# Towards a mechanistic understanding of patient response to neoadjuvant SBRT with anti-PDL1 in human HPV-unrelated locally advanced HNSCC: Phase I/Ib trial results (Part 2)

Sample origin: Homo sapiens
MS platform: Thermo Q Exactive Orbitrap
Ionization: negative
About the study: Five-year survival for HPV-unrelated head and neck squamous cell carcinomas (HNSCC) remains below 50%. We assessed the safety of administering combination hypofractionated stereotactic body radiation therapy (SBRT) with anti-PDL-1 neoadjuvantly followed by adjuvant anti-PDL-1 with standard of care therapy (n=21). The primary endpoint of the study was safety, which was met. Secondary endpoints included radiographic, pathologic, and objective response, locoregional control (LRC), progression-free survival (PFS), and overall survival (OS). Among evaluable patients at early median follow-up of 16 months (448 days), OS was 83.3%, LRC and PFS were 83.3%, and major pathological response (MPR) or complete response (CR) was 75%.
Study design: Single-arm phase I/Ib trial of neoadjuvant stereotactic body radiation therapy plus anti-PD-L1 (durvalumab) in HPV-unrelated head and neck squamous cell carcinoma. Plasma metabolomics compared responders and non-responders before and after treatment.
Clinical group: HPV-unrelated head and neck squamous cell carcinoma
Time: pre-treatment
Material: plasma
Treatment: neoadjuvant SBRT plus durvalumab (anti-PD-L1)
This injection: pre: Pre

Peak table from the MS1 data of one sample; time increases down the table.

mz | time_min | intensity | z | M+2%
152.034 | 0.04 | 5.0e3 | - | -
172.061 | 0.04 | 3.9e3 | - | -
181.072 | 0.05 | 3.4e3 | - | -
148.039 | 0.05 | 5.4e3 | - | -
165.030 | 0.05 | 4.3e3 | - | -
116.070 | 0.05 | 3.8e3 | - | -
219.175 | 0.05 | 3.6e3 | - | -
168.948 | 0.05 | 3.4e3 | - | -
202.073 | 0.07 | 4.6e3 | - | -
144.073 | 0.07 | 4.1e3 | - | -
137.071 | 0.08 | 4.0e3 | - | -
81.008 | 0.08 | 3.3e3 | - | -
131.035 | 0.11 | 1.3e4 | - | -
377.005 | 0.11 | 3.6e3 | - | -
150.001 | 0.12 | 4.7e3 | - | -
153.091 | 0.12 | 4.0e3 | - | -
155.960 | 0.13 | 6.1e3 | - | -
242.943 | 0.14 | 1.6e4 | - | -
224.938 | 0.14 | 1.3e4 | - | -
200.880 | 0.14 | 4.7e3 | - | -
180.077 | 0.14 | 4.2e3 | - | -
246.886 | 0.14 | 4.1e3 | - | -
162.055 | 0.14 | 3.5e3 | - | -
189.974 | 0.15 | 2.1e4 | - | -
178.942 | 0.15 | 2.0e4 | - | -
256.959 | 0.15 | 1.4e4 | - | -
214.948 | 0.15 | 1.3e4 | - | -
218.006 | 0.15 | 1.2e4 | - | -
180.939 | 0.15 | 8.3e3 | - | -
206.980 | 0.15 | 7.5e3 | - | -
318.929 | 0.15 | 6.3e3 | - | -
149.054 | 0.15 | 5.2e3 | - | -
218.982 | 0.15 | 9.1e3 | - | -
150.953 | 0.15 | 5.7e3 | - | -
218.959 | 0.16 | 9.3e3 | - | -
138.928 | 0.16 | 8.9e3 | - | -
270.975 | 0.16 | 7.7e3 | - | -
129.018 | 0.16 | 7.2e3 | - | -
193.951 | 0.16 | 5.0e3 | - | -
201.077 | 0.16 | 4.6e3 | - | -
164.082 | 0.16 | 4.4e3 | - | -
112.022 | 0.16 | 3.9e3 | - | -
129.037 | 0.16 | 3.8e3 | - | -
146.938 | 0.17 | 1.1e4 | - | -
204.943 | 0.17 | 8.9e3 | - | -
203.092 | 0.17 | 4.6e3 | - | -
219.175 | 0.17 | 3.7e3 | - | -
131.000 | 0.17 | 3.4e3 | - | -
158.035 | 0.18 | 5.0e3 | - | -
109.022 | 0.18 | 4.1e3 | - | -
197.807 | 0.19 | 2.4e4 | - | -
195.810 | 0.19 | 1.7e4 | - | -
199.804 | 0.19 | 1.0e4 | - | -
207.967 | 0.19 | 6.4e3 | - | -
93.019 | 0.19 | 5.7e3 | - | -
129.988 | 0.19 | 4.4e3 | - | -
203.056 | 0.19 | 3.9e3 | - | -
137.071 | 0.19 | 3.7e3 | - | -
162.055 | 0.23 | 4.7e3 | - | -
154.013 | 0.23 | 4.4e3 | - | -
232.975 | 0.24 | 9.3e3 | - | -
146.996 | 0.24 | 6.0e3 | - | -
169.122 | 0.24 | 5.9e3 | - | -
209.067 | 0.24 | 5.1e3 | - | -
167.070 | 0.24 | 5.1e3 | - | -
190.928 | 0.25 | 1.1e4 | - | -
138.889 | 0.25 | 4.1e3 | - | -
158.089 | 0.26 | 5.1e3 | - | -
196.943 | 0.26 | 3.9e3 | - | -
188.009 | 0.27 | 9.2e3 | - | -
83.049 | 0.27 | 5.3e3 | - | -
180.972 | 0.27 | 4.8e3 | - | -
131.035 | 0.27 | 1.3e4 | - | -
129.018 | 0.27 | 6.5e3 | - | -
96.031 | 0.27 | 4.8e3 | - | -
130.982 | 0.29 | 3.7e4 | - | -
222.976 | 0.29 | 7.4e3 | - | -
115.002 | 0.29 | 6.2e3 | - | -
155.960 | 0.29 | 5.5e3 | - | -
153.867 | 0.29 | 5.4e3 | - | -
129.988 | 0.29 | 5.2e3 | - | -
152.034 | 0.29 | 4.8e3 | - | -
138.055 | 0.29 | 4.3e3 | - | -
109.022 | 0.29 | 3.7e3 | - | -
172.993 | 0.30 | 1.1e5 | - | -
158.977 | 0.30 | 1.1e5 | 1 | -
187.009 | 0.30 | 7.7e4 | - | -
201.025 | 0.30 | 4.9e4 | - | -
144.998 | 0.30 | 2.6e4 | - | -
166.923 | 0.30 | 1.7e4 | - | -
175.958 | 0.30 | 1.7e4 | - | -
208.960 | 0.30 | 1.5e4 | - | -
189.006 | 0.30 | 1.1e4 | - | -
174.969 | 0.30 | 7.1e3 | - | -
207.105 | 0.30 | 5.8e3 | - | -
116.070 | 0.30 | 5.4e3 | - | -
119.961 | 0.30 | 5.0e3 | - | -
157.024 | 0.30 | 4.4e3 | - | -
102.063 | 0.30 | 4.4e3 | - | -
304.914 | 0.30 | 3.9e3 | - | -
131.035 | 0.32 | 1.4e4 | - | -
147.019 | 0.32 | 5.1e3 | - | -
163.025 | 0.32 | 4.4e3 | - | -
196.905 | 0.32 | 6.6e3 | - | -
153.913 | 0.32 | 5.4e3 | - | -
142.061 | 0.32 | 5.2e3 | - | -
93.019 | 0.32 | 4.8e3 | - | -
148.948 | 0.33 | 8.2e3 | - | -
172.141 | 0.33 | 5.4e3 | - | -
162.967 | 0.34 | 1.7e4 | - | -
203.022 | 0.34 | 7.3e3 | - | -
96.976 | 0.34 | 5.0e3 | - | -
145.999 | 0.34 | 4.9e3 | - | -
120.953 | 0.34 | 4.5e3 | - | -
240.981 | 0.34 | 3.8e3 | - | -
213.149 | 0.35 | 5.0e3 | - | -
196.943 | 0.35 | 4.3e3 | - | -
206.980 | 0.36 | 5.8e3 | - | -
173.056 | 0.36 | 4.1e3 | - | -
276.919 | 0.37 | 4.3e3 | - | -
106.016 | 0.37 | 5.9e3 | - | -
192.927 | 0.38 | 1.5e4 | - | -
192.964 | 0.38 | 1.0e4 | - | -
318.930 | 0.38 | 5.8e3 | - | -
79.016 | 0.38 | 5.8e3 | - | -
151.025 | 0.38 | 5.5e3 | - | -
135.956 | 0.38 | 5.4e3 | - | -
106.003 | 0.38 | 5.3e3 | - | -
246.886 | 0.38 | 5.3e3 | - | -
159.939 | 0.38 | 5.2e3 | - | -
202.025 | 0.38 | 5.1e3 | - | -
154.086 | 0.38 | 5.0e3 | - | -
135.038 | 0.38 | 4.4e3 | - | -
203.056 | 0.38 | 3.8e3 | - | -
131.035 | 0.43 | 1.2e4 | - | -
166.025 | 0.43 | 4.8e3 | - | -
130.058 | 0.43 | 4.6e3 | - | -
207.967 | 0.43 | 4.3e3 | - | -
93.946 | 0.43 | 3.7e3 | - | -
191.946 | 0.43 | 5.7e3 | - | -
156.920 | 0.43 | 5.2e3 | - | -
100.014 | 0.43 | 4.4e3 | - | -
147.055 | 0.43 | 4.0e3 | - | -
121.014 | 0.43 | 3.7e3 | - | -
163.951 | 0.44 | 4.1e4 | - | -
208.939 | 0.44 | 1.1e4 | - | -
153.913 | 0.44 | 6.5e3 | - | -
257.819 | 0.44 | 5.6e3 | - | -
138.889 | 0.44 | 5.4e3 | - | -
126.038 | 0.44 | 4.9e3 | - | -
167.056 | 0.44 | 4.7e3 | - | -
106.016 | 0.44 | 4.3e3 | - | -
83.995 | 0.45 | 5.5e3 | - | -
153.922 | 0.46 | 6.0e3 | - | -
142.995 | 0.46 | 5.3e3 | - | -
117.044 | 0.46 | 5.3e3 | - | -
158.089 | 0.46 | 4.0e3 | - | -
164.926 | 0.47 | 4.2e4 | - | -
162.967 | 0.47 | 1.7e4 | - | -
131.035 | 0.47 | 1.1e4 | - | -
176.969 | 0.47 | 7.5e3 | - | -
167.833 | 0.47 | 6.6e3 | - | -
190.975 | 0.47 | 5.8e3 | - | -
130.094 | 0.47 | 5.6e3 | - | -
132.943 | 0.47 | 4.8e3 | - | -
124.003 | 0.47 | 4.6e3 | - | -
160.938 | 0.48 | 3.8e4 | - | -
176.949 | 0.48 | 1.6e4 | - | -
232.921 | 0.48 | 6.4e3 | - | -
151.951 | 0.48 | 6.1e3 | - | -
213.149 | 0.48 | 6.1e3 | - | -
134.024 | 0.48 | 6.0e3 | - | -
169.122 | 0.48 | 5.3e3 | - | -
111.038 | 0.48 | 4.6e3 | - | -
147.019 | 0.48 | 4.5e3 | - | -
90.922 | 0.49 | 7.1e3 | - | -
135.038 | 0.49 | 4.1e3 | - | -
177.967 | 0.49 | 6.2e4 | - | -
221.957 | 0.49 | 3.8e4 | - | -
147.920 | 0.49 | 9.2e3 | - | -
197.903 | 0.49 | 7.7e3 | - | -
176.959 | 0.49 | 6.9e3 | - | -
108.923 | 0.49 | 6.7e3 | - | -
118.898 | 0.49 | 6.3e3 | - | -
151.014 | 0.49 | 6.0e3 | - | -
148.938 | 0.49 | 5.9e3 | - | -
239.077 | 0.49 | 5.5e3 | - | -
148.039 | 0.49 | 4.9e3 | - | -
234.975 | 0.50 | 6.6e4 | - | -
235.973 | 0.50 | 6.6e4 | - | -
149.936 | 0.50 | 4.7e4 | - | -
90.932 | 0.50 | 3.3e4 | - | -
193.926 | 0.50 | 3.3e4 | - | -
220.960 | 0.50 | 3.0e4 | - | -
207.941 | 0.50 | 3.0e4 | - | -
146.922 | 0.50 | 2.7e4 | - | -
236.971 | 0.50 | 2.6e4 | - | -
91.930 | 0.50 | 2.2e4 | - | -
106.927 | 0.50 | 1.9e4 | - | -
243.909 | 0.50 | 1.7e4 | - | -
162.933 | 0.50 | 1.5e4 | - | -
148.918 | 0.50 | 1.2e4 | - | -
178.948 | 0.50 | 1.2e4 | - | -
89.924 | 0.50 | 1.1e4 | - | -
107.925 | 0.50 | 9.6e3 | - | -
121.941 | 0.50 | 9.3e3 | - | -
102.932 | 0.50 | 8.1e3 | - | -
119.961 | 0.50 | 6.9e3 | - | -
196.905 | 0.50 | 6.2e3 | - | -
136.893 | 0.50 | 5.4e3 | - | -
129.988 | 0.50 | 5.2e3 | - | -
226.966 | 0.50 | 5.1e3 | - | -
147.963 | 0.50 | 4.9e3 | - | -
222.976 | 0.50 | 4.7e3 | - | -
123.007 | 0.50 | 4.5e3 | - | -
189.966 | 0.50 | 4.3e3 | - | -
92.928 | 0.51 | 8.0e3 | - | -
118.927 | 0.51 | 7.1e3 | - | -
165.931 | 0.51 | 6.2e3 | - | -
150.953 | 0.51 | 4.9e3 | - | -
76.011 | 0.51 | 4.9e3 | - | -
192.077 | 0.51 | 4.8e3 | - | -
194.923 | 0.52 | 9.0e3 | - | -
368.984 | 0.54 | 1.2e5 | - | -
696.011 | 0.54 | 1.1e5 | - | -
160.934 | 0.54 | 2.2e4 | - | -
345.995 | 0.55 | 1.4e5 | - | -
605.157 | 0.55 | 1.4e5 | - | -
697.012 | 0.55 | 1.3e5 | - | -
171.498 | 0.55 | 1.3e5 | - | -
503.035 | 0.55 | 1.1e5 | - | -
304.000 | 0.55 | 9.8e4 | - | -
392.131 | 0.55 | 5.6e4 | - | -
257.007 | 0.55 | 5.0e4 | - | -
100.932 | 0.55 | 3.1e4 | - | -
969.131 | 0.55 | 1.8e5 | 1 | 64
224.072 | 0.55 | 1.4e5 | - | -
195.561 | 0.55 | 1.3e5 | - | -
636.085 | 0.55 | 1.3e5 | 1 | -
932.185 | 0.55 | 1.2e5 | 1 | -
931.184 | 0.55 | 1.0e5 | - | -
320.062 | 0.55 | 8.9e4 | - | -
230.982 | 0.55 | 5.7e4 | - | -
161.960 | 0.55 | 5.7e4 | - | -
303.003 | 0.56 | 7.9e4 | - | -
361.020 | 0.57 | 1.0e5 | - | -
173.499 | 0.57 | 1.7e5 | - | -
299.019 | 0.57 | 1.6e5 | - | -
171.000 | 0.57 | 1.5e5 | - | -
160.024 | 0.57 | 1.3e5 | - | -
211.987 | 0.57 | 8.5e4 | - | -
290.668 | 0.57 | 8.2e4 | - | -
581.158 | 0.58 | 1.8e5 | - | -
189.087 | 0.58 | 1.7e5 | - | -
217.015 | 0.58 | 1.7e5 | - | -
661.071 | 0.58 | 1.6e5 | - | -
290.673 | 0.58 | 1.6e5 | - | -
130.050 | 0.58 | 1.6e5 | - | -
246.085 | 0.58 | 1.5e5 | - | -
290.100 | 0.58 | 1.5e5 | - | -
172.024 | 0.58 | 1.4e5 | - | -
255.047 | 0.58 | 1.4e5 | - | -
625.114 | 0.58 | 1.4e5 | - | -
291.498 | 0.58 | 1.3e5 | - | -
114.932 | 0.58 | 1.2e5 | - | -
228.075 | 0.58 | 1.1e5 | - | -
172.008 | 0.58 | 1.1e5 | - | -
337.020 | 0.58 | 1.0e5 | - | -
311.020 | 0.58 | 1.0e5 | - | -
176.992 | 0.58 | 1.0e5 | - | -
87.030 | 0.58 | 1.0e5 | - | -
214.003 | 0.58 | 1.0e5 | - | -
174.979 | 0.58 | 9.6e4 | - | -
254.981 | 0.58 | 8.9e4 | - | -
130.031 | 0.58 | 8.2e4 | - | -
310.012 | 0.58 | 7.9e4 | - | -
227.982 | 0.58 | 6.5e4 | - | -
77.296 | 0.58 | 6.0e4 | - | -
173.092 | 0.58 | 1.7e5 | - | -
321.042 | 0.58 | 1.3e5 | - | -
97.958 | 0.58 | 1.1e5 | - | -
174.496 | 0.58 | 7.6e4 | - | -
97.966 | 0.58 | 4.5e4 | - | -
288.026 | 0.59 | 1.2e5 | - | -
239.034 | 0.59 | 9.6e4 | - | -
271.025 | 0.60 | 1.7e5 | - | -
240.990 | 0.60 | 1.3e5 | - | -
160.976 | 0.60 | 1.2e5 | - | -
176.001 | 0.60 | 1.1e5 | - | -
98.963 | 0.60 | 1.0e5 | - | -
332.038 | 0.60 | 9.9e4 | - | -
185.971 | 0.60 | 8.4e4 | - | -
183.991 | 0.60 | 8.0e4 | - | -
140.001 | 0.60 | 7.7e4 | - | -
125.985 | 0.60 | 6.0e4 | - | -
202.003 | 0.60 | 1.8e5 | - | -
973.127 | 0.60 | 1.7e5 | - | -
248.096 | 0.60 | 1.7e5 | - | -
936.183 | 0.60 | 1.6e5 | - | -
134.016 | 0.60 | 1.5e5 | - | -
197.000 | 0.60 | 1.5e5 | - | -
283.042 | 0.60 | 1.4e5 | - | -
311.037 | 0.60 | 1.3e5 | - | -
205.035 | 0.60 | 1.3e5 | - | -
290.072 | 0.60 | 1.3e5 | - | -
169.976 | 0.60 | 1.2e5 | - | -
503.035 | 0.60 | 1.1e5 | - | -
244.001 | 0.60 | 1.1e5 | - | -
478.070 | 0.60 | 1.1e5 | - | -
226.974 | 0.60 | 8.4e4 | - | -
169.061 | 0.60 | 7.7e4 | - | -
211.003 | 0.60 | 6.8e4 | - | -
295.807 | 0.60 | 6.5e4 | - | -
201.025 | 0.61 | 1.7e5 | - | -
663.061 | 0.61 | 1.3e5 | - | -
462.068 | 0.61 | 1.2e5 | - | -
545.104 | 0.61 | 1.1e5 | - | -
103.039 | 0.61 | 5.3e4 | - | -
69.008 | 0.61 | 1.6e5 | - | -
84.027 | 0.61 | 7.1e4 | - | -
425.081 | 0.62 | 1.4e5 | - | -
331.054 | 0.62 | 1.3e5 | - | -
386.976 | 0.62 | 1.2e5 | - | -
378.520 | 0.62 | 1.1e5 | - | -
96.008 | 0.62 | 1.1e5 | - | -
141.066 | 0.62 | 1.1e5 | - | -
285.989 | 0.62 | 1.0e5 | - | -
231.062 | 0.62 | 8.2e4 | - | -
139.050 | 0.62 | 5.0e4 | - | -
122.035 | 0.62 | 1.7e5 | - | -
88.986 | 0.62 | 1.6e5 | - | -
185.056 | 0.62 | 1.5e5 | - | -
229.011 | 0.62 | 1.1e5 | - | -
368.058 | 0.62 | 9.5e4 | - | -
229.082 | 0.62 | 7.3e4 | - | -
200.836 | 0.62 | 7.0e4 | - | -
138.030 | 0.62 | 6.1e4 | - | -
126.030 | 0.62 | 5.1e4 | - | -
125.034 | 0.63 | 1.6e5 | - | -
111.019 | 0.63 | 1.5e5 | - | -
168.990 | 0.63 | 1.3e5 | - | -
114.018 | 0.63 | 1.1e5 | - | -
160.060 | 0.63 | 1.0e5 | - | -
140.045 | 0.63 | 9.4e4 | - | -
100.002 | 0.63 | 8.3e4 | - | -
138.920 | 0.63 | 7.5e4 | - | -
171.040 | 0.63 | 6.8e4 | - | -
102.018 | 0.63 | 1.1e5 | - | -
152.045 | 0.63 | 9.9e4 | - | -
107.024 | 0.65 | 1.5e5 | - | -
110.023 | 0.65 | 1.3e5 | - | -
123.019 | 0.65 | 6.9e4 | - | -
126.002 | 0.65 | 1.9e5 | - | -
142.011 | 0.65 | 1.3e5 | - | -
133.049 | 0.65 | 1.3e5 | - | -
187.001 | 0.65 | 1.3e5 | - | -
446.964 | 0.65 | 1.2e5 | - | -
320.934 | 0.65 | 1.2e5 | - | -
254.944 | 0.65 | 8.7e4 | - | -
498.956 | 0.66 | 1.6e5 | - | -
309.068 | 0.66 | 1.6e5 | - | -
296.952 | 0.66 | 1.6e5 | - | -
594.975 | 0.66 | 1.4e5 | - | -
320.034 | 0.66 | 1.4e5 | - | -
85.028 | 0.66 | 1.4e5 | - | -
252.046 | 0.66 | 1.3e5 | - | -
350.945 | 0.66 | 1.3e5 | - | -
246.960 | 0.66 | 1.3e5 | - | -
402.037 | 0.66 | 1.3e5 | - | -
238.031 | 0.66 | 1.2e5 | - | -
253.809 | 0.66 | 1.1e5 | - | -
528.945 | 0.66 | 1.1e5 | - | -
282.937 | 0.66 | 1.0e5 | - | -
433.011 | 0.66 | 8.6e4 | - | -
484.040 | 0.66 | 8.2e4 | - | -
633.035 | 0.66 | 1.8e5 | - | -
151.060 | 0.66 | 1.7e5 | - | -
456.017 | 0.66 | 1.5e5 | - | -
715.038 | 0.66 | 8.8e4 | - | -
346.056 | 0.67 | 1.4e5 | - | -
166.007 | 0.67 | 5.0e4 | - | -
278.062 | 0.68 | 1.6e5 | - | -
236.065 | 0.68 | 1.5e5 | - | -
222.049 | 0.68 | 1.2e5 | - | -
264.046 | 0.68 | 1.1e5 | - | -
498.057 | 0.68 | 1.0e5 | - | -
142.050 | 0.68 | 8.4e4 | - | -
286.997 | 0.68 | 6.9e4 | - | -
369.982 | 0.68 | 5.8e4 | - | -
783.025 | 0.68 | 5.0e4 | - | -
230.046 | 0.68 | 1.8e5 | - | -
143.070 | 0.68 | 1.7e5 | - | -
334.050 | 0.68 | 1.7e5 | - | -
216.031 | 0.68 | 1.5e5 | - | -
73.028 | 0.68 | 1.5e5 | - | -
701.023 | 0.68 | 1.4e5 | - | -
416.054 | 0.68 | 1.4e5 | - | -
187.097 | 0.68 | 1.3e5 | - | -
526.087 | 0.68 | 1.3e5 | - | -
175.024 | 0.68 | 1.2e5 | - | -
